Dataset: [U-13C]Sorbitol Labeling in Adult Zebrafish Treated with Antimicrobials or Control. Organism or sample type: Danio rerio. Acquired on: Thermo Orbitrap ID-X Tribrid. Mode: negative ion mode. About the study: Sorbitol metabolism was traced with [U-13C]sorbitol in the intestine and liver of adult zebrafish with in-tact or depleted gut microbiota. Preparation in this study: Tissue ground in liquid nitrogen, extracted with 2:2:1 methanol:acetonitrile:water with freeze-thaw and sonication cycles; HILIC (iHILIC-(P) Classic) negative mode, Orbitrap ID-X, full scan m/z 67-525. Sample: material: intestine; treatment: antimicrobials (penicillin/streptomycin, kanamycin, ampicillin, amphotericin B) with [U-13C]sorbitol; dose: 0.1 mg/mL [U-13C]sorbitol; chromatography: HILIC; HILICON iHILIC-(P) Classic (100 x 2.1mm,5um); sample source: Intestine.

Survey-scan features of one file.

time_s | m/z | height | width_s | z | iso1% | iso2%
112 | 157.123 | 1.8e5 | 20 | - | - | -
112 | 531.276 | 1.6e5 | 4 | 1 | 28 | -
115 | 119.035 | 2.2e6 | 2 | - | - | -
116 | 141.017 | 5.3e5 | 23 | - | - | -
117 | 119.035 | 2.6e6 | 8 | - | - | -
118 | 531.324 | 5.3e5 | 18 | 1 | 26 | -
119 | 531.319 | 5.5e5 | 7 | 1 | 25 | -
120 | 155.002 | 5.8e5 | 9 | - | - | -
121 | 498.290 | 3.0e6 | 21 | - | - | -
121 | 333.091 | 2.2e5 | 24 | 1 | 19 | 6
121 | 532.327 | 1.4e5 | 20 | - | - | -
122 | 514.285 | 3.8e6 | 20 | 1 | 24 | 3
122 | 531.269 | 1.6e5 | 16 | - | - | -
122 | 532.279 | 1.3e5 | 7 | - | - | -
123 | 119.035 | 2.3e6 | 2 | - | - | -
123 | 348.102 | 2.6e5 | 22 | - | - | -
127 | 245.049 | 1.8e5 | 14 | - | - | -
132 | 182.988 | 1.5e5 | 22 | - | - | -
133 | 155.002 | 5.9e5 | 12 | - | - | -
133 | 116.929 | 4.3e5 | 17 | - | - | -
133 | 112.986 | 7.2e5 | 2 | - | - | -
135 | 112.986 | 1.5e6 | 3 | 1 | 1 | -
136 | 248.096 | 4.8e5 | 4 | 1 | 8 | 4
136 | 119.035 | 2.2e6 | 3 | - | - | -
136 | 346.133 | 4.1e5 | 2 | - | - | -
136 | 68.996 | 1.5e5 | 2 | - | - | -
136 | 515.305 | 1.1e7 | 2 | 1 | 26 | 3
136 | 513.289 | 4.7e5 | 2 | - | - | -
136 | 531.331 | 2.5e5 | 1 | - | - | -
137 | 173.423 | 2.0e6 | 2 | - | - | -
138 | 173.424 | 2.5e6 | 2 | - | - | -
138 | 114.936 | 2.8e5 | 3 | - | - | -
138 | 254.049 | 4.8e5 | 1 | - | - | -
139 | 531.300 | 6.5e8 | 2 | 1 | 31 | 4
139 | 498.289 | 1.7e7 | 2 | 1 | 25 | 4
139 | 242.049 | 1.0e7 | 2 | 1 | 6 | -
139 | 529.284 | 6.8e6 | 2 | 1 | 32 | 57
139 | 515.305 | 5.5e6 | 2 | - | - | -
139 | 547.294 | 2.3e6 | 2 | - | - | -
139 | 517.284 | 1.7e6 | 2 | 1 | 29 | -
139 | 545.279 | 1.1e6 | 2 | - | - | -
139 | 545.314 | 9.4e5 | 2 | 1 | 31 | -
139 | 132.825 | 9.1e5 | 3 | - | - | -
139 | 132.827 | 8.8e5 | 3 | - | - | -
139 | 290.107 | 5.3e5 | 1 | - | - | -
139 | 324.021 | 3.8e5 | 1 | - | - | -
139 | 178.051 | 3.2e5 | 3 | - | - | -
140 | 480.309 | 5.7e5 | 4 | 1 | 24 | -
140 | 452.278 | 5.2e5 | 4 | 1 | 22 | -
140 | 207.060 | 3.6e5 | 3 | - | - | -
140 | 144.045 | 1.4e5 | 2 | - | - | -
140 | 348.102 | 1.0e6 | 5 | 1 | 16 | -
141 | 119.035 | 2.3e6 | 5 | - | - | -
141 | 228.033 | 4.5e5 | 4 | - | - | -
143 | 141.017 | 2.4e5 | 3 | - | - | -
146 | 119.035 | 2.3e6 | 8 | 1 | 3 | -
147 | 514.285 | 1.0e7 | 7 | 1 | 30 | 3
148 | 129.019 | 5.7e5 | 9 | 1 | 3 | -
150 | 119.035 | 1.7e6 | 2 | - | - | -
153 | 112.986 | 2.7e5 | 8 | - | - | -
153 | 155.002 | 2.2e5 | 11 | - | - | -
154 | 112.986 | 2.4e5 | 2 | - | - | -
154 | 129.056 | 1.5e5 | 7 | 1 | 2 | -
156 | 124.991 | 6.5e5 | 3 | 1 | 0 | 2
156 | 121.030 | 3.0e5 | 2 | - | - | -
157 | 111.020 | 1.7e6 | 2 | - | - | -
157 | 124.992 | 7.0e5 | 4 | 1 | 0 | 2
158 | 111.020 | 1.9e6 | 5 | 1 | 3 | -
159 | 204.981 | 2.6e6 | 6 | 1 | 6 | 3
160 | 121.030 | 6.4e5 | 4 | - | - | -
161 | 124.992 | 2.8e5 | 4 | - | - | -
162 | 121.030 | 8.8e5 | 3 | 1 | 6 | -
163 | 111.020 | 1.1e6 | 4 | - | - | -
163 | 119.035 | 5.8e5 | 4 | - | - | -
163 | 121.030 | 8.7e5 | 5 | 1 | 6 | -
164 | 112.986 | 2.5e5 | 9 | - | - | -
164 | 115.004 | 2.7e5 | 5 | 1 | 1 | -
167 | 115.004 | 2.8e5 | 5 | 1 | 2 | -
168 | 121.030 | 2.8e5 | 4 | - | - | -
169 | 112.986 | 2.8e5 | 2 | - | - | -
175 | 112.986 | 2.6e5 | 2 | 1 | 1 | -
175 | 119.035 | 7.8e5 | 2 | 1 | 3 | -
177 | 146.966 | 1.3e5 | 3 | - | - | -
178 | 112.986 | 2.8e5 | 7 | - | - | -
179 | 141.017 | 6.0e5 | 106 | - | - | -
180 | 119.035 | 7.8e5 | 16 | 1 | 0 | -
183 | 112.986 | 2.7e5 | 5 | - | - | -
184 | 119.035 | 7.7e5 | 6 | - | - | -
184 | 155.002 | 2.5e5 | 25 | - | - | -
187 | 234.081 | 6.2e5 | 11 | 1 | 5 | -
189 | 155.002 | 2.4e5 | 4 | - | - | -
192 | 112.986 | 2.9e5 | 11 | - | - | -
193 | 119.035 | 7.6e5 | 8 | - | - | -
196 | 119.035 | 7.4e5 | 2 | 1 | 3 | -
198 | 103.040 | 1.9e5 | 2 | - | - | -
198 | 146.966 | 1.6e5 | 38 | - | - | -
199 | 112.986 | 2.9e5 | 10 | - | - | -
200 | 103.040 | 2.3e5 | 4 | - | - | -
201 | 103.040 | 2.4e5 | 2 | - | - | -
202 | 119.035 | 7.1e5 | 2 | - | - | -
